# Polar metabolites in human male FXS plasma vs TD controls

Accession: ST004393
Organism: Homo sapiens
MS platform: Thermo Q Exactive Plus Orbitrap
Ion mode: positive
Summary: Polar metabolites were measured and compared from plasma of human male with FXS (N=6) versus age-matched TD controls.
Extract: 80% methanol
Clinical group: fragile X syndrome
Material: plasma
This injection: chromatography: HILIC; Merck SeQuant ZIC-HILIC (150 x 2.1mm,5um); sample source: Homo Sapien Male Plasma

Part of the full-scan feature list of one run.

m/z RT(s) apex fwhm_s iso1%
168.069 12 3.8e6 6 -
123.055 12 3.6e6 13 -
168.069 17 3.1e6 23 -
118.086 38 1.3e7 101 -
130.159 51 1.0e7 36 9
168.069 51 3.0e6 71 -
88.076 55 4.4e6 9 -
123.055 57 3.5e6 35 -
95.061 62 7.0e5 33 -
119.090 64 6.9e5 54 -
90.092 74 7.0e5 35 -
123.055 90 3.5e6 30 -
95.061 93 6.7e5 9 -
88.076 94 4.5e6 45 -
237.196 94 8.6e5 42 18
105.102 100 2.8e6 43 -
125.071 100 2.1e6 88 -
95.061 101 6.4e5 14 -
619.490 107 1.8e6 7 40
617.474 107 8.4e5 6 40
642.566 107 6.3e5 7 42
561.487 109 1.2e6 7 38
627.534 109 9.8e5 7 37
475.297 109 8.3e5 9 36
492.323 109 7.4e5 9 24
592.493 109 5.6e5 9 25
594.508 109 5.0e5 7 -
904.589 109 5.0e5 7 54
281.247 110 5.2e6 9 18
279.231 110 4.9e6 11 19
299.258 110 4.3e6 10 21
577.482 110 4.2e6 9 36
595.492 110 2.5e6 10 40
263.236 110 2.2e6 10 18
317.268 110 2.0e6 10 21
575.466 110 1.9e6 9 40
579.498 110 1.6e6 9 44
612.519 110 1.4e6 10 51
297.242 110 1.3e6 13 20
597.508 110 1.2e6 10 39
559.472 110 1.2e6 9 42
614.535 110 1.1e6 9 39
86.950 110 1.1e6 14 -
593.476 110 1.1e6 11 38
610.503 110 7.1e5 10 36
277.216 110 7.0e5 16 -
531.407 110 6.9e5 7 29
663.452 110 6.6e5 7 51
91.055 110 6.5e5 21 -
557.456 110 6.4e5 9 30
245.226 110 6.2e5 10 -
295.226 110 5.3e5 18 -
118.065 110 5.1e5 21 -
551.467 110 5.1e5 9 32
251.200 111 7.4e5 14 19
523.436 111 7.0e5 10 39
519.404 111 7.0e5 13 31
207.174 111 5.7e5 13 -
810.599 113 1.5e7 17 51
806.568 113 8.8e6 16 50
485.289 113 2.2e6 13 32
502.316 113 1.7e6 11 30
521.419 113 1.6e6 13 35
834.599 113 1.5e6 14 52
836.614 113 1.1e6 16 49
792.589 113 8.6e5 14 45
832.582 113 7.5e5 14 41
90.066 113 6.9e5 14 -
539.430 113 5.1e5 11 39
808.583 114 1.0e7 16 48
469.388 114 1.4e6 13 32
87.063 114 1.1e6 14 -
768.552 114 5.1e5 17 -
782.568 116 4.7e7 16 48
784.582 116 2.1e7 16 43
780.552 116 4.1e6 14 47
756.553 116 4.0e6 16 46
768.588 116 2.5e6 17 51
86.952 116 2.5e6 13 -
84.396 116 1.8e6 6 6
766.573 116 1.7e6 16 46
87.399 116 9.6e5 6 -
87.176 116 8.6e5 14 -
742.573 116 8.2e5 17 38
744.588 116 8.0e5 17 47
467.373 116 7.6e5 14 34
86.950 116 6.1e5 8 -
758.568 117 7.6e7 17 46
786.599 117 2.1e7 18 48
585.270 117 5.0e6 10 36
84.285 117 4.1e6 16 -
393.285 117 3.8e6 10 19
376.259 117 2.7e6 8 25
794.604 117 2.3e6 17 55
732.553 117 2.0e6 17 48
299.138 117 1.3e6 10 17
772.583 117 1.3e6 17 50
84.284 117 1.2e6 17 -
730.537 117 1.0e6 16 48
744.552 117 9.6e5 16 50
796.583 117 8.2e5 17 -
84.509 117 7.4e5 8 -
754.537 117 6.5e5 14 53
149.023 117 6.3e5 16 -
223.169 117 6.2e5 16 -
465.357 117 6.1e5 13 32
746.567 117 5.1e5 18 56
415.211 118 6.9e5 10 29
246.152 118 5.8e5 9 -
387.179 120 6.5e6 10 23
404.206 120 2.1e6 11 27
432.237 120 1.2e6 10 26
105.070 121 1.1e6 11 -
258.242 121 8.0e5 11 -
243.183 121 7.1e5 11 30
701.558 123 3.2e6 13 38
136.062 123 3.2e6 21 -
88.076 123 1.7e6 10 -
288.253 123 6.0e5 10 -
258.115 123 5.8e5 9 -
84.509 123 5.3e5 10 -
703.574 124 5.7e6 18 40
675.543 124 1.6e6 11 36
729.590 124 1.2e6 18 41
315.133 124 1.1e6 10 19
158.154 124 9.6e5 9 -
286.143 126 3.4e6 10 19
104.107 126 1.6e6 9 -
811.664 126 6.7e5 21 45
689.558 126 5.8e5 14 50
526.292 126 5.6e5 10 29
785.649 126 5.5e5 30 55
568.339 127 2.6e6 11 29
184.073 127 2.6e6 28 5
502.292 127 2.0e6 10 26
570.355 127 1.6e6 10 31
86.097 127 1.3e6 13 -
426.357 127 7.2e5 11 33
813.682 127 6.7e5 33 53
731.605 127 6.4e5 27 -
524.371 128 4.8e7 11 30
544.339 128 2.0e7 13 34
546.356 128 4.9e6 11 30
478.292 128 2.5e6 13 27
204.105 128 1.1e6 10 9
480.309 128 8.2e5 11 28
424.341 128 6.0e5 11 30
454.292 128 5.4e5 13 -
522.355 130 3.1e7 13 30
542.323 130 1.4e6 13 39
508.376 130 8.8e5 13 37
520.339 131 7.7e7 13 27
510.355 131 3.0e6 11 25
480.344 131 1.5e6 13 28
125.000 131 6.4e5 26 -
289.118 131 5.2e5 11 -
496.339 133 1.6e8 13 27
290.268 133 7.4e6 10 18
518.323 133 2.6e6 14 29
534.296 133 5.6e5 21 22
508.340 133 5.3e5 13 29
494.324 134 4.5e6 13 29
482.324 134 2.4e6 14 24
88.076 134 1.8e6 6 -
482.360 134 1.5e6 13 27
230.247 134 7.2e5 11 -
468.308 137 3.2e6 11 25
226.180 137 1.2e6 10 19
244.190 137 5.1e5 10 -
585.270 138 3.9e6 16 38
414.300 138 1.7e6 10 27
432.310 138 1.7e6 10 31
450.321 138 1.3e6 10 29
313.148 138 1.2e6 13 20
333.144 138 5.3e5 11 25
343.295 140 1.9e6 9 19
74.097 140 1.7e6 24 -
342.263 141 7.0e5 10 21
344.227 141 5.0e5 9 18
316.248 144 2.4e6 7 16
512.334 144 1.8e6 9 24
212.020 144 1.6e6 9 7
526.264 144 8.9e5 7 34
464.191 144 7.6e5 7 23
328.248 144 7.1e5 7 21
195.088 145 1.0e7 9 8
314.232 145 3.5e6 6 19
302.196 145 2.3e6 9 15
239.148 145 1.1e6 7 -
239.139 145 7.1e5 19 18
312.217 145 5.5e5 9 -
248.131 145 5.1e5 7 -
104.107 147 9.9e6 14 -
310.201 147 2.4e6 7 21
288.217 147 1.5e6 7 16
185.128 148 3.4e6 13 9
124.087 148 2.8e6 37 -
105.103 148 2.6e6 6 -
126.091 148 7.0e5 16 -
166.097 148 6.2e5 259 -
195.123 151 1.0e6 14 12
114.091 153 2.1e7 11 7
104.107 153 1.4e7 14 5
122.081 153 1.1e7 129 -
86.097 153 5.6e6 50 5
88.076 153 4.9e6 34 -
286.201 153 3.3e6 16 16
124.087 153 3.1e6 26 -
125.071 153 2.6e6 52 -
104.071 153 1.8e6 131 -
90.092 153 8.8e5 29 -
520.508 153 8.2e5 41 -
95.061 153 7.9e5 24 7
194.085 153 7.4e5 33 -
247.166 153 6.2e5 29 -
123.055 154 3.5e6 29 -
130.159 160 9.6e5 9 -
123.055 164 3.5e6 10 -
91.055 167 5.8e5 17 -
100.076 168 1.9e6 12 5
113.108 170 1.4e6 52 -
130.159 170 8.8e5 12 -
151.096 170 7.2e5 17 8
181.072 171 1.7e6 14 6
74.097 173 2.0e6 47 -
168.069 177 1.9e6 50 -
287.100 183 5.9e5 35 15
265.118 184 2.5e6 35 -
202.180 186 1.9e6 23 12
79.022 187 6.2e5 16 -
123.055 191 5.7e6 73 7
74.097 191 1.8e6 6 -
113.108 194 1.6e6 6 -
104.107 196 1.2e7 30 -
105.103 196 3.3e6 13 -
179.126 197 4.9e6 60 5
95.061 197 7.2e5 79 -
113.108 200 1.5e6 11 -
91.055 200 9.4e5 29 -
88.076 202 5.1e6 33 -
153.066 202 4.6e6 16 8
105.103 202 3.3e6 11 -
74.097 202 2.0e6 10 -
130.159 203 9.1e5 30 -
178.123 204 4.2e7 59 -
246.170 204 1.4e6 26 12
127.123 204 1.1e6 76 -
127.087 204 5.4e5 70 -
130.086 206 7.0e5 19 8
148.097 206 6.9e5 35 -
126.055 212 7.9e5 115 -
88.076 216 5.1e6 7 -
127.087 216 5.2e5 6 -
121.040 217 4.9e6 19 6
139.050 217 2.7e6 19 7
134.081 219 5.8e5 16 -
157.170 220 6.1e5 33 -
127.123 222 1.1e6 6 -
91.055 222 5.6e5 32 -
130.159 223 8.6e5 17 -
206.025 225 9.2e5 134 8
88.076 230 4.9e6 6 -
142.086 230 7.0e5 22 8
88.076 236 5.1e6 43 -
130.159 236 9.0e5 7 -
188.070 238 1.1e6 19 13
276.195 238 6.9e5 146 21
247.144 239 3.2e6 20 15
150.112 239 2.7e6 22 7
127.087 239 5.2e5 23 -
232.154 240 2.2e6 24 -
104.107 243 8.5e6 13 -
127.123 243 1.1e6 16 -
136.062 245 7.8e6 136 -
105.102 245 3.3e6 40 -
141.102 245 6.1e5 111 -
123.055 249 3.0e6 7 -
187.108 249 5.9e5 32 9
127.123 250 9.4e5 6 10
465.206 255 9.5e5 17 23
140.037 255 8.1e5 10 -
686.314 255 7.4e5 14 44
443.224 256 2.7e6 14 23
343.189 256 2.4e6 19 14
222.115 258 5.1e7 19 9
244.097 258 4.1e6 23 -
260.071 258 2.9e6 20 -
326.210 258 1.8e6 20 15
267.173 258 1.6e6 19 14
134.027 258 5.4e5 14 -
123.055 259 3.2e6 20 -
250.051 262 9.4e5 37 -
126.055 262 7.8e5 43 -
214.082 263 8.7e5 16 9
105.102 266 3.0e6 7 -
125.071 268 2.3e6 23 -
124.087 271 2.9e6 80 -
173.092 271 1.9e6 26 8
335.174 271 1.7e6 11 14
118.086 273 1.5e7 134 -
115.087 273 1.1e6 86 7
145.097 275 6.1e5 29 -
114.062 276 2.8e6 7 -
114.070 276 2.3e6 19 12
114.060 276 9.6e5 9 -
166.072 276 8.9e5 26 -
114.073 276 8.2e5 13 -
114.077 276 8.0e5 10 -
115.063 278 4.3e6 7 6
74.097 278 3.2e6 75 -
114.058 278 7.4e5 7 -
227.125 279 2.0e7 16 8
115.069 279 1.9e7 17 -
152.022 279 1.3e6 23 -
120.081 279 1.2e6 4 -
127.123 279 1.2e6 54 -
249.107 279 7.7e5 11 11
247.166 279 5.6e5 149 15
228.122 279 5.1e5 14 -
114.066 281 4.1e8 17 0
115.063 281 4.8e6 16 5
136.048 281 3.6e6 19 5
123.055 281 2.2e6 6 -
114.079 283 7.1e5 14 -
103.054 283 6.5e5 6 -
114.056 283 5.8e5 13 -
73.077 285 6.9e5 23 -
180.138 285 6.1e5 43 -
218.138 286 7.0e6 20 13
124.087 286 2.9e6 9 -
130.159 286 1.0e6 50 -
187.144 286 8.1e5 16 11
345.086 286 7.3e5 20 -
215.139 286 6.0e5 16 -
241.154 288 6.8e5 21 -
175.108 289 3.2e6 14 9
115.063 289 2.2e6 9 -
126.101 289 1.2e6 14 -
104.118 289 7.5e5 9 -
118.065 289 6.4e5 16 -
166.086 291 2.1e7 14 10
120.081 291 2.0e7 14 9
172.106 291 1.5e6 16 -
103.054 291 1.3e6 11 9
86.060 291 1.0e6 21 -
141.066 291 9.9e5 11 -
87.092 291 5.7e5 11 -
158.117 292 1.3e6 17 8
72.081 292 9.8e5 17 -
200.128 293 5.8e5 26 13
213.098 295 7.7e5 169 -
229.154 296 5.4e6 17 12
123.055 296 2.8e6 16 -
141.066 296 1.1e6 13 8
146.081 296 5.2e5 24 -
189.073 298 1.1e6 14 7
140.118 298 1.1e6 27 -
147.113 298 9.8e5 46 -
95.061 298 9.1e5 23 -
88.076 299 7.5e6 16 -
161.128 301 1.2e7 17 8
72.081 301 1.6e6 27 5
127.087 301 6.3e5 62 -
136.062 302 7.5e6 57 -
123.055 302 2.9e6 11 -
116.071 302 2.0e6 9 6
168.069 302 1.9e6 24 -
194.102 302 1.8e6 30 8
130.159 303 9.3e5 17 -
95.061 303 9.2e5 7 -
137.046 305 1.0e7 13 6
122.081 305 8.6e6 63 -
105.102 305 5.1e6 32 -
159.028 305 1.6e6 19 6
173.128 308 1.3e6 27 7
132.102 308 1.1e6 6 -
145.133 308 5.7e5 54 -
126.103 309 5.1e5 24 -
86.097 311 3.3e6 19 -
130.159 312 8.3e5 6 -
86.097 315 6.5e6 9 -
90.092 316 1.5e6 73 5
209.092 316 5.1e5 19 -
95.061 318 1.1e6 6 -
86.097 319 8.3e6 6 -
74.097 319 5.2e6 10 5
140.118 319 1.2e6 24 -
130.159 319 9.3e5 10 -
146.060 319 6.7e5 16 9
127.087 319 6.3e5 10 -
132.102 321 1.7e7 30 7
104.107 321 8.4e6 29 -
144.102 321 4.8e6 19 8
138.102 321 1.7e6 53 -
95.061 322 1.2e6 111 -
113.108 323 3.4e6 50 -
175.108 323 9.9e5 16 -
126.103 323 6.9e5 11 7
124.087 325 4.9e6 43 -
168.077 325 1.2e6 16 9
